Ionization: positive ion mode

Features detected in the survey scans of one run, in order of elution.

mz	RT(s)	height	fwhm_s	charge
169.976	480	3.6e1	19	-
154.987	482	5.6e1	34	-
482.210	482	3.3e1	3	-
182.967	485	4.0e1	4	-
102.012	486	5.0e1	41	-
169.976	487	3.7e1	16	-
228.194	489	4.7e1	7	-
141.957	492	6.8e1	9	-
228.192	495	4.6e1	17	-
182.971	498	4.9e1	7	-
139.987	499	3.1e1	14	-
169.972	500	3.3e1	5	-
228.195	501	4.8e1	6	-
159.964	501	3.8e1	24	-
154.989	502	4.6e1	5	-
115.964	502	3.3e1	28	-
156.969	504	3.1e1	4	-
154.983	505	5.2e1	9	-
154.989	505	4.2e1	6	-
169.977	506	3.0e1	4	-
139.984	510	3.4e1	15	-
130.006	511	8.9e1	183	-
111.982	511	4.4e1	22	-
102.016	511	4.1e1	5	-
171.989	511	3.1e1	36	-
154.986	513	4.5e1	5	-
102.012	515	4.0e1	14	-
169.976	516	3.8e1	16	-
111.981	520	4.6e1	5	-
186.955	521	1.2e2	83	-
111.984	524	4.2e1	3	-
149.955	525	3.5e1	4	-
154.989	526	4.1e1	11	-
149.952	527	4.3e1	26	-
169.977	527	3.3e1	4	-
115.964	528	3.1e1	27	-
111.982	529	3.6e1	9	-
159.967	532	3.3e1	10	-
432.233	535	1.1e2	22	-
474.245	535	9.5e1	6	-
486.090	535	7.9e1	12	-
466.215	535	6.8e1	15	1
409.155	535	6.6e1	21	-
267.120	535	1.1e2	13	1
121.063	535	1.0e2	13	1
790.369	535	9.9e1	8	1
281.103	535	4.0e1	6	-
369.159	535	3.8e1	6	-
419.224	536	6.6e1	4	-
487.097	536	4.4e1	3	-
488.259	536	3.6e1	14	-
425.130	536	5.6e1	7	-
186.954	537	1.1e2	12	-
419.218	537	8.2e1	6	-
474.239	539	9.2e1	8	-
369.168	539	3.4e1	6	-
154.986	540	5.0e1	13	-
432.228	541	9.0e1	8	-
425.128	541	5.0e1	12	-
389.182	541	5.9e1	3	-
419.219	542	7.0e1	13	1
139.987	542	3.4e1	21	-
149.950	544	4.2e1	7	-
433.239	544	3.1e1	13	-
389.179	547	4.8e1	5	-
186.956	547	9.4e1	9	1
369.168	548	3.6e1	12	-
139.985	548	3.2e1	7	-
111.983	549	3.7e1	15	-
159.964	549	3.3e1	20	-
169.975	550	3.5e1	24	-
474.243	551	7.1e1	10	-
486.093	551	3.6e1	8	-
154.988	551	5.1e1	12	-
102.013	553	4.4e1	29	-
419.214	555	6.3e1	4	-
389.180	556	4.8e1	6	-
186.955	556	9.9e1	27	-
432.231	556	7.6e1	15	-
242.280	556	4.2e1	15	1
425.126	556	3.3e1	7	-
149.953	557	4.5e1	13	-
409.159	558	4.6e1	7	-
169.973	558	3.5e1	6	-
141.958	559	7.6e1	124	-
111.982	559	4.1e1	19	-
110.017	563	6.2e1	418	-
474.244	563	5.5e1	8	-
419.218	564	5.4e1	5	-
474.237	564	5.0e1	4	-
184.980	564	3.2e1	7	-
425.124	564	3.0e1	6	-
267.123	565	3.7e1	6	-
409.157	565	3.3e1	5	-
102.011	567	3.9e1	25	-
154.987	569	4.5e1	5	-
111.980	577	3.7e1	5	-
186.953	578	9.4e1	6	-
154.983	578	4.3e1	7	-
154.988	580	4.2e1	5	-
111.984	581	4.0e1	13	-
169.976	581	3.0e1	20	-
153.951	583	3.0e1	15	-
182.970	588	4.6e1	4	-
149.952	590	5.9e1	25	-
111.983	591	4.2e1	39	-
154.986	595	4.8e1	11	-
151.949	596	3.4e1	20	-
139.987	598	3.8e1	29	-
346.288	600	3.3e1	9	-
154.986	601	4.3e1	4	-
153.951	601	3.0e1	11	-
186.956	608	1.1e2	54	-
154.986	610	4.8e1	14	-
139.984	610	3.8e1	8	-
130.007	613	8.3e1	189	-
184.981	613	3.3e1	13	-
354.283	617	6.3e1	5	-
151.947	617	3.3e1	3	-
354.280	617	7.1e1	18	1
368.292	617	3.0e1	8	-
154.989	619	4.6e1	3	-
139.988	619	3.9e1	9	-
171.987	619	3.4e1	4	-
149.951	619	5.5e1	8	-
368.300	622	3.1e1	6	-
151.949	624	3.3e1	12	-
182.968	625	4.2e1	3	-
111.982	625	3.4e1	27	-
184.985	627	3.5e1	12	-
115.964	631	3.0e1	12	-
154.982	632	4.4e1	5	-
169.975	634	3.3e1	21	-
368.293	635	3.3e1	8	-
130.008	637	6.5e1	7	-
154.987	637	4.0e1	6	-
184.982	639	3.5e1	9	-
115.966	642	3.2e1	11	-
130.965	643	6.5e1	50	-
151.948	643	3.7e1	21	-
141.958	643	6.3e1	25	-
186.956	646	8.3e1	11	-
149.951	646	5.6e1	23	-
115.962	648	3.3e1	5	-
354.283	648	6.4e1	10	-
139.986	650	4.7e1	33	-
141.962	652	5.3e1	4	-
184.980	654	3.6e1	8	-
141.959	656	5.9e1	35	-
101.069	656	3.0e1	47	-
153.953	658	3.2e1	5	-
111.981	662	3.1e1	8	-
154.988	664	4.5e1	10	-
184.985	664	3.8e1	8	-
103.505	665	3.2e1	97	-
151.948	666	3.4e1	6	-
101.070	669	3.1e1	14	-
186.957	670	7.3e1	14	-
149.950	671	5.1e1	7	-
151.950	673	3.9e1	18	-
184.985	673	4.5e1	7	-
128.951	674	4.7e1	8	-
103.503	676	3.2e1	3	-
153.950	676	3.1e1	5	-
184.983	680	4.4e1	15	-
335.272	680	3.6e1	12	-
186.959	681	6.6e1	5	-
182.967	683	5.2e1	5	-
154.991	684	3.6e1	4	-
139.987	686	4.9e1	37	-
128.949	688	4.5e1	31	-
115.963	690	3.2e1	46	-
141.960	694	5.5e1	11	-
151.948	694	3.6e1	8	-
130.965	695	4.5e1	58	-
186.957	696	6.7e1	12	-
335.273	697	4.2e1	7	-
154.987	698	3.6e1	11	-
151.949	700	4.4e1	19	-
572.425	700	3.6e1	4	-
154.991	702	3.0e1	4	-
291.247	702	3.0e1	3	-
528.407	703	7.3e1	5	-
186.959	703	6.9e1	4	-
184.984	704	4.4e1	14	-
423.324	707	3.1e1	4	-
542.420	707	3.2e1	6	-
529.410	709	3.3e1	9	-
154.988	709	3.1e1	5	-
542.408	709	3.3e1	3	-
498.387	711	4.4e1	5	-
401.276	711	3.1e1	3	-
291.247	712	3.6e1	14	-
572.427	712	7.0e1	15	-
184.981	712	5.9e1	15	-
616.453	712	4.0e1	13	-
380.322	712	3.1e1	3	-
423.327	713	4.1e1	9	-
366.314	714	4.9e1	9	-
485.382	714	3.7e1	13	-
